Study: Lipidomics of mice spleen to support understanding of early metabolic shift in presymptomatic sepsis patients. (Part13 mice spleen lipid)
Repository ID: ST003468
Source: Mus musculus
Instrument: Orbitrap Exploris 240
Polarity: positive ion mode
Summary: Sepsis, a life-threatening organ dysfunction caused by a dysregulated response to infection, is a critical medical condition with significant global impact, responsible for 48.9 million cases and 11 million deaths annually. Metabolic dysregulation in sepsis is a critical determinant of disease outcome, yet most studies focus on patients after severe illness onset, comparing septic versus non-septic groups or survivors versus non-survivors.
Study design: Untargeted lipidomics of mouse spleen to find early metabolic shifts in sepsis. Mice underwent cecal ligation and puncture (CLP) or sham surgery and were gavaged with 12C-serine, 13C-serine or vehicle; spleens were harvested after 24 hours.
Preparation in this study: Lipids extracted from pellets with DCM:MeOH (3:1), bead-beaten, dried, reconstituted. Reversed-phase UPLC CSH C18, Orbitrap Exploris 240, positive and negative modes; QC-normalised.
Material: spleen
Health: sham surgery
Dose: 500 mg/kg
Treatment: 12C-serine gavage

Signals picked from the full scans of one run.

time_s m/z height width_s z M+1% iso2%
581 538.519 9.6e6 8 1 39 8
581 520.509 6.7e6 8 1 36 7
582 768.554 4.5e6 10 1 47 13
583 790.560 4.0e6 11 1 48 -
585 810.600 2.1e8 9 1 51 14
585 792.554 3.1e7 9 1 50 14
585 832.582 1.1e7 9 1 51 15
585 848.556 2.6e6 9 1 51 21
586 808.583 2.2e6 10 1 49 -
587 786.601 4.7e7 11 1 49 13
590 894.187 2.3e7 9 1 87 77
590 834.220 6.3e6 9 1 81 70
590 936.233 2.5e6 9 1 85 78
590 950.249 2.3e6 9 1 80 78
591 836.616 1.3e7 11 1 55 16
592 922.218 7.4e6 7 1 83 74
609 984.237 5.0e6 10 1 95 84
609 808.583 2.4e6 10 1 53 -
610 786.601 7.1e7 11 1 49 13
610 1012.268 2.3e6 9 1 90 87
612 718.538 3.7e6 15 1 43 11
613 812.616 5.5e6 18 1 53 15
617 1045.204 4.1e6 11 1 95 63
619 1044.204 4.2e6 11 - - -
625 774.253 1.7e7 9 1 70 57
627 817.193 4.0e6 9 - - -
627 834.220 4.9e7 10 1 80 67
627 1026.320 1.5e7 11 1 99 -
627 862.251 9.1e6 7 1 86 69
627 819.192 2.7e6 10 1 65 32
627 876.267 2.3e6 10 1 80 -
628 1030.318 4.1e6 11 - - -
629 818.194 3.0e6 10 - - -
629 790.535 3.4e6 11 1 47 19
630 768.554 8.6e7 9 1 47 12
630 1028.320 1.1e7 11 1 59 -
630 1054.352 9.5e6 9 1 95 96
630 718.575 3.7e6 11 1 47 -
630 1019.217 2.6e6 9 1 87 -
630 998.289 2.9e8 10 1 93 88
630 1040.332 4.5e6 10 1 92 79
631 765.577 4.5e6 10 - - -
631 744.553 2.8e6 14 1 53 14
632 736.543 1.7e8 11 1 51 14
632 750.558 4.9e6 11 1 51 -
632 748.585 3.4e6 12 - - -
632 1021.216 2.2e6 9 - - -
632 723.531 1.3e7 10 - - -
633 663.454 7.3e7 10 1 44 10
633 680.480 5.4e7 10 1 44 12
633 685.436 1.3e7 12 1 48 12
633 701.410 1.3e7 10 1 43 14
633 1398.989 1.3e7 9 - - -
633 764.574 8.0e6 10 - - -
633 1342.927 6.6e6 7 1 97 45
633 202.078 6.0e6 13 1 13 -
633 1347.882 2.2e6 7 1 84 -
634 708.512 5.8e7 10 1 45 12
634 1370.957 3.5e6 7 1 101 41
634 707.497 2.7e6 10 - - -
634 722.528 2.5e7 10 - - -
635 1399.993 1.3e7 9 1 48 15
635 724.535 3.2e6 11 - - -
636 706.496 4.8e6 9 - - -
636 796.621 4.5e6 12 - - -
637 794.569 6.0e6 11 1 51 15
643 984.237 3.6e6 11 1 95 89
654 720.590 2.1e7 14 1 43 11
654 834.220 3.0e6 10 1 83 67
656 744.554 8.9e6 11 1 46 13
658 812.616 7.2e6 12 1 49 14
661 752.559 1.0e7 11 1 50 13
662 776.559 5.6e6 11 1 50 -
666 746.606 3.4e7 14 1 46 13
685 834.220 1.2e7 10 1 78 67
694 796.622 3.6e6 14 1 51 14
716 752.559 1.1e7 13 1 47 13
716 838.632 3.0e6 14 1 55 16
723 759.638 3.5e6 13 1 48 12
727 984.237 3.1e6 11 1 92 85
730 762.601 1.4e7 15 1 48 12
737 684.203 8.7e6 11 1 65 50
752 811.669 1.3e7 14 1 53 15
753 788.616 1.1e7 27 1 52 13
753 892.298 3.5e7 11 1 83 70
759 908.239 2.8e6 11 1 82 75
768 1040.299 2.6e6 12 1 101 90
769 796.585 5.8e6 13 1 49 15
784 984.237 7.7e6 9 1 90 86
789 774.253 1.8e7 4 1 72 58
789 667.176 6.1e6 4 1 67 46
789 757.227 4.7e6 4 1 73 58
790 824.652 3.0e6 7 1 59 -
791 1128.370 3.4e7 4 1 104 91
791 1114.350 9.1e6 4 - - -
791 1093.237 3.5e6 4 1 81 82
791 1113.335 3.3e6 5 - - -
791 1072.308 6.4e8 4 1 101 100
791 1100.337 2.2e7 4 1 96 95
791 202.078 1.4e7 4 1 10 -
791 1115.351 1.1e7 4 1 85 59
791 1073.157 4.7e6 4 - - -
791 1073.187 4.3e6 3 - - -
791 203.086 3.4e6 3 - - -
791 1075.154 3.1e6 3 - - -
791 355.070 3.0e6 3 - - -
791 299.062 2.8e6 3 - - -
791 1075.185 2.8e6 3 - - -
791 359.028 2.8e6 3 - - -
791 1038.268 2.6e6 3 1 102 -
791 1075.459 2.6e6 3 - - -
791 790.581 2.5e6 4 1 35 -
791 1099.320 2.4e6 4 - - -
791 1136.252 2.2e6 5 1 69 60
792 746.569 1.2e7 5 1 46 9
792 1012.267 3.9e6 5 1 72 85
793 985.237 1.6e7 5 1 94 59
793 984.237 1.5e7 9 - - -
793 1040.299 1.4e7 4 1 91 87
793 968.211 3.3e6 4 1 80 47
793 967.211 3.1e6 4 - - -
793 1026.283 2.6e6 3 1 62 70
793 848.272 3.4e7 3 1 80 67
796 799.669 2.3e6 5 1 49 -
797 774.253 2.6e6 4 1 71 63
799 536.613 6.0e6 4 1 39 10
799 808.666 2.9e6 4 1 50 -
799 830.650 2.6e6 4 1 48 -
801 610.540 2.3e6 4 1 36 -
803 908.239 3.0e6 3 1 91 78
803 1044.204 8.8e6 5 1 95 92
803 1100.267 6.2e6 5 1 102 90
804 748.622 7.9e6 5 1 45 10
804 1134.254 4.8e6 5 1 111 108
804 1191.317 2.9e6 5 1 100 69
804 780.590 9.4e6 4 1 52 17
804 1073.235 2.8e6 5 1 97 59
804 1072.234 2.5e6 5 - - -
804 1190.316 2.4e6 5 - - -
805 744.206 4.6e6 3 1 71 59
806 924.270 3.0e6 4 1 83 78
810 984.237 2.8e7 4 1 91 84
810 1040.299 1.0e7 4 1 93 88
810 1012.267 5.7e6 4 1 93 88
810 786.307 4.1e6 3 1 68 53
810 1026.284 4.0e6 4 1 88 79
810 990.184 2.5e6 4 1 99 65
810 1005.166 2.2e6 4 1 94 93
810 989.189 2.2e6 4 - - -
811 782.607 2.7e6 5 1 49 16
812 824.653 2.3e6 5 1 46 -
812 924.270 2.1e7 3 1 86 76
812 952.301 3.2e6 3 1 83 76
814 730.575 2.4e6 5 1 51 -
814 966.317 1.3e8 3 1 92 81
814 984.237 2.2e7 4 - - -
814 986.236 1.9e7 4 - - -
814 988.235 6.8e6 4 1 42 13
814 1022.379 4.5e6 3 1 101 88
814 994.348 3.0e6 3 1 97 88
815 982.258 8.2e6 3 1 92 -
816 813.684 1.9e8 5 1 52 15
816 835.666 2.5e7 5 1 50 17
816 780.590 5.8e6 4 1 41 -
816 851.638 4.3e6 3 1 41 22
816 1147.195 2.6e6 3 - - -
816 824.614 2.4e6 4 1 77 -
817 1146.326 5.3e8 3 1 111 -
817 1202.389 4.5e7 4 1 107 -
817 202.078 1.4e7 4 1 10 -
817 1174.356 1.2e7 4 1 101 109
817 1188.368 9.1e6 4 1 108 89
817 1147.158 3.6e6 3 3 116 -
817 1148.157 3.5e6 3 3 119 -
817 1167.256 3.3e6 3 1 110 89
817 359.028 3.2e6 3 1 15 -
817 1187.351 3.2e6 5 - - -
817 203.086 3.0e6 4 - - -
817 1149.494 2.7e6 3 - - -
818 787.669 3.9e7 5 1 49 13
818 816.647 6.4e6 5 1 41 -
818 809.651 5.6e6 3 1 46 18
818 790.632 4.0e6 5 1 51 -
819 924.270 9.8e6 4 1 92 81
819 1136.252 6.9e6 9 1 62 37
820 758.222 2.0e7 3 1 69 57
820 591.496 1.7e7 3 1 38 9
820 1160.002 8.8e6 3 1 82 32
820 1134.254 6.1e6 5 1 96 -
820 586.541 5.7e6 4 1 44 -
820 607.470 5.4e6 4 1 40 15
820 551.503 4.8e6 3 1 42 8
820 1190.310 3.9e6 4 1 118 -
820 814.284 3.0e6 4 1 81 59
820 680.480 2.4e6 64 - - -
821 684.239 3.6e6 4 1 65 45
822 742.281 3.0e6 4 1 66 53
824 922.291 2.5e7 3 1 89 -
824 662.572 1.1e7 4 1 44 11
824 667.528 8.7e6 4 1 42 10
824 683.501 4.1e6 4 1 43 16
825 1352.206 2.7e6 3 1 131 -
825 1297.144 2.6e6 3 1 108 82
825 693.566 2.5e6 4 1 47 9
826 924.271 2.3e7 3 1 87 75
826 663.454 3.4e6 62 - - -
826 980.333 3.2e6 4 1 94 80
826 952.301 2.7e6 4 1 87 75
826 966.317 2.6e6 5 1 82 73
829 594.582 2.5e6 4 1 41 -
830 1086.160 2.8e6 3 1 109 106
831 810.682 1.4e7 4 1 53 15
831 832.664 1.2e7 4 1 54 18
831 1176.210 1.1e7 5 1 112 -
831 1236.177 1.0e7 4 1 115 -
831 1292.239 6.2e6 4 1 127 -
831 1232.273 5.6e6 5 1 115 -
831 1074.287 5.1e6 4 - - -
831 815.700 4.2e6 5 1 56 13
831 1265.207 2.5e6 4 1 99 60
832 784.666 4.5e6 4 1 54 14
832 806.648 3.5e6 4 1 51 11
833 1026.193 2.3e7 3 1 97 95
833 1082.255 2.3e6 3 1 100 100
834 646.613 1.8e7 4 1 49 12
834 668.595 1.2e7 4 1 44 12
834 719.703 5.8e6 4 1 53 15
834 628.603 4.9e6 4 1 43 -
835 736.543 1.8e7 64 1 52 15
835 1074.287 6.5e6 4 - - -
836 1220.345 3.8e8 3 1 118 -
836 1276.408 3.9e7 3 1 121 -
836 1248.374 9.9e6 3 1 104 104
836 202.078 9.7e6 5 1 11 -
836 1075.287 7.6e6 4 1 85 60
836 1262.383 6.3e6 4 1 122 -
836 1130.349 4.7e6 4 1 104 109
836 1221.531 2.9e6 3 - - -
836 1221.161 2.9e6 3 1 95 -
836 1261.372 2.6e6 4 - - -
836 1118.241 2.6e6 3 1 65 41
836 1173.308 2.3e6 3 1 87 70
836 1241.273 2.2e6 4 1 107 -
837 801.684 7.6e6 5 1 43 13
837 1190.315 4.8e6 5 1 101 104
837 1134.255 3.0e6 6 1 110 -
837 1117.242 2.3e6 4 - - -
839 1040.336 1.0e8 3 1 98 91
839 1096.399 5.7e6 3 1 99 89
839 1293.240 5.2e6 3 1 93 73
839 1236.176 4.8e6 4 1 106 106
839 1326.227 3.0e6 6 - - -
839 818.226 3.0e6 3 1 75 59
839 1056.277 4.6e6 3 1 101 100
841 860.326 3.9e6 4 1 78 66
842 1176.210 3.0e7 4 1 113 -
842 1232.272 9.5e6 4 1 115 -
842 1204.239 2.7e6 5 1 104 99
842 1219.256 2.3e6 4 1 100 73
843 1074.287 6.0e6 5 1 106 102
843 1131.350 4.0e6 5 1 97 68
843 1130.349 3.4e6 5 - - -
847 1116.243 2.3e7 3 1 106 108
847 1172.305 5.5e6 3 1 108 -
847 1327.228 3.7e6 12 1 113 85
848 996.310 1.8e7 3 1 92 87
849 1176.210 1.9e7 4 1 117 -
849 1232.273 7.6e6 5 1 117 -
850 832.241 1.1e7 3 1 80 66
851 966.226 1.2e7 3 - - -
851 967.227 1.2e7 3 1 93 56
851 816.300 2.5e6 3 1 78 74
852 1294.364 2.6e8 3 1 125 -
852 1350.426 3.1e7 3 1 128 -
852 202.078 6.3e6 4 1 11 -
852 1322.397 6.0e6 4 1 116 -
852 1336.401 5.3e6 5 1 122 -
852 1296.162 2.5e6 3 1 76 -
852 1296.202 2.4e6 3 1 55 -
852 1296.566 2.2e6 3 1 70 -
853 837.682 2.5e6 4 1 46 -
854 815.700 2.1e7 5 1 53 13
856 619.527 2.8e7 4 1 39 9
856 614.572 2.0e7 4 1 43 9
856 1216.065 1.4e7 4 1 85 36
856 579.535 8.7e6 4 1 38 9
856 635.501 7.6e6 4 1 45 14
856 647.459 4.0e7 4 1 47 12
858 1056.275 6.1e6 5 1 101 97
858 1114.355 6.6e7 3 1 105 102
858 1170.417 5.1e6 4 1 116 -
860 1131.296 3.0e6 3 1 92 66
860 1130.295 2.6e6 3 - - -
862 648.629 3.7e7 4 1 47 11
862 670.611 2.2e7 4 1 45 11
862 630.619 1.0e7 4 1 46 12
862 686.585 3.4e6 3 1 52 15
863 721.718 1.3e7 4 1 55 14
863 707.704 2.5e6 4 1 46 14
864 812.697 5.8e6 5 1 53 16
864 622.614 4.7e6 4 1 50 10
864 834.679 4.4e6 5 1 50 16
864 644.596 3.4e6 4 1 42 9
865 934.345 3.3e6 4 1 89 68
866 1266.261 3.3e6 14 1 123 -
867 1056.276 4.5e6 5 1 104 103
867 1396.411 4.0e6 4 1 132 -
867 1368.384 1.7e8 3 1 130 -
867 1424.446 2.3e7 3 1 133 -
867 1070.329 1.0e7 4 1 103 107
867 1410.419 3.9e6 3 1 121 -
873 906.260 5.2e6 4 1 90 84
874 650.645 2.3e6 4 1 44 -
875 1188.373 4.6e7 3 1 108 -
875 1244.436 4.6e6 3 1 111 -
877 1206.299 2.8e6 6 1 101 91
881 1442.403 9.4e7 4 1 139 -
881 1498.464 5.5e6 4 1 118 -
881 1470.429 2.6e6 4 1 124 -
885 1144.347 4.7e6 4 1 112 -
885 1008.364 2.3e6 3 1 95 88
887 647.559 1.4e7 4 1 44 11
887 642.603 1.1e7 4 1 44 10
887 1272.128 5.4e6 3 1 86 37
887 663.533 5.1e6 4 1 43 15
890 1207.293 2.4e6 5 - - -
890 1262.393 3.1e7 3 1 121 -
890 1318.455 3.6e6 3 1 124 -
893 980.278 3.2e6 4 1 99 87
894 650.645 5.0e6 4 1 43 11
894 672.627 3.6e6 4 1 50 14
896 772.685 1.9e7 7 1 53 15
896 699.596 1.6e7 6 1 45 13
896 721.578 9.2e6 8 1 48 14
896 744.654 2.2e6 9 1 46 -
897 1308.216 3.4e6 5 1 125 -
897 758.670 2.8e6 9 1 52 13
898 812.655 3.3e6 4 - - -
899 1218.366 2.8e6 3 1 116 -
904 1336.411 2.1e7 3 1 130 -
904 1392.474 3.0e6 3 1 129 -
905 812.655 4.5e7 4 1 58 18
905 817.610 1.6e7 4 1 58 18
905 868.718 9.4e6 4 1 62 22
905 854.703 6.4e6 4 1 64 21
905 833.584 6.2e6 4 1 58 23
905 840.686 6.0e6 4 1 61 18
905 795.629 4.1e6 4 1 65 23
910 1055.298 2.4e6 4 1 94 59
910 1054.297 2.2e6 4 - - -
913 1467.006 8.2e6 4 1 94 45
917 1410.430 1.3e7 3 1 133 -
925 878.756 2.4e6 3 2 126 -
927 1469.022 4.3e6 4 1 87 44
928 1484.449 6.6e6 4 1 140 -
935 915.265 2.4e6 3 2 175 -
941 880.718 7.5e6 4 1 64 21
941 936.781 3.9e6 4 1 73 28
941 885.673 2.8e6 4 1 64 22
944 952.274 3.0e6 3 2 172 -
952 989.784 5.3e6 3 2 139 -
952 989.284 2.6e6 3 - - -
955 700.628 6.9e6 9 1 49 13
955 742.675 2.2e6 9 1 49 13
955 756.690 6.2e6 9 1 52 16
955 705.583 5.7e6 10 1 50 15
982 829.798 5.7e7 4 1 54 17
982 885.861 2.5e7 4 1 61 19
982 834.754 1.9e7 4 1 52 18
982 871.846 1.0e7 4 1 54 18
982 857.830 8.3e6 4 1 58 18
982 850.728 8.2e6 4 1 52 20
982 828.792 3.8e6 3 - - -
1012 1333.322 1.2e7 4 1 96 47
1012 369.352 8.4e6 4 1 30 4
1012 1338.277 4.5e6 5 1 91 48
1012 675.678 4.2e6 4 1 49 13
1260 388.394 3.2e6 189 1 30 5
